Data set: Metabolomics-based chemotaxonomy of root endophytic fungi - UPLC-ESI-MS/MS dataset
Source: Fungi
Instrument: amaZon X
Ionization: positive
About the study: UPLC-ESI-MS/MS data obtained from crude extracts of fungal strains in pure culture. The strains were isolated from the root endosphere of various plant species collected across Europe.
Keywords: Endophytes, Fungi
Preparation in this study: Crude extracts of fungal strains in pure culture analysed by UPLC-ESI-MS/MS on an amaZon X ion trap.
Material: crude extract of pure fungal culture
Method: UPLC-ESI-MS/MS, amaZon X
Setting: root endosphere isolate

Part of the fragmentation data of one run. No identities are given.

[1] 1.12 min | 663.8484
**vs over 50%** 607.2805	551.2159
**s 15 to 50%** 608.2854	552.2184	496.0906	495.0771
**m 4 to 15%** 645.9282	643.7673	553.1179

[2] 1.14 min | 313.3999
**vs over 50%** 296.2436	240.0056	184.0145	123.0632
**s 15 to 50%** 257.1735	239.0526	166.0685	163.0966	111.0531	109.0517

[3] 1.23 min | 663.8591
**vs over 50%** 607.2789	551.2026
**s 15 to 50%** 608.2896	552.2438	496.1550	495.1028
**m 4 to 15%** 645.1921	549.1533	533.2101

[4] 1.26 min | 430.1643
**vs over 50%** 412.0594
**s 15 to 50%** 413.0827	394.0774	309.9919
**m 4 to 15%** 412.2283	410.1090	407.7407	384.9457	384.0687	313.0598

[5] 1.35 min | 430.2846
**vs over 50%** 412.1165
**s 15 to 50%** 413.0682	309.9742
**m 4 to 15%** 403.0829	394.0839	385.0164	358.0797	310.9370	252.2720	162.8970

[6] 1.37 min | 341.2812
**vs over 50%** 327.7415	285.1066
**s 15 to 50%** 326.9631	323.0220	318.6779	273.9918	254.8344	249.0531	144.9532
**m 4 to 15%** 103.0200

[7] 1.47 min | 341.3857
**vs over 50%** 286.2719	285.1729	149.0686	108.9574
**s 15 to 50%** 327.7406	326.1155	311.1154	265.0221	188.9596	125.1466

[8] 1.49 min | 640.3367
**vs over 50%** 635.4907	527.1281	310.0297	305.9285
**s 15 to 50%** 606.4845	589.8340	483.1365	412.7138	407.2097	253.9851

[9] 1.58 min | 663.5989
**vs over 50%** 607.2717	551.2307
**s 15 to 50%** 608.2310	552.2258	496.0837	495.1142
**m 4 to 15%** 646.3450	643.7095	615.6489	329.8820

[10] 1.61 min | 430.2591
**vs over 50%** 412.0911
**s 15 to 50%** 413.0992	410.1687	313.2455	310.0315
**m 4 to 15%** 405.3134	403.3262	384.0600	305.8970	214.0269

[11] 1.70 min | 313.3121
**vs over 50%** 296.2257	271.3343	123.0522
**s 15 to 50%** 311.8024	295.0529	289.9286	257.0686	239.9589	238.9280	195.0846

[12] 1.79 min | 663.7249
**vs over 50%** 607.2948	551.2202
**s 15 to 50%** 608.3273	552.2440	495.1491
**m 4 to 15%** 624.5843	550.6890	496.1145	393.0470	367.8967
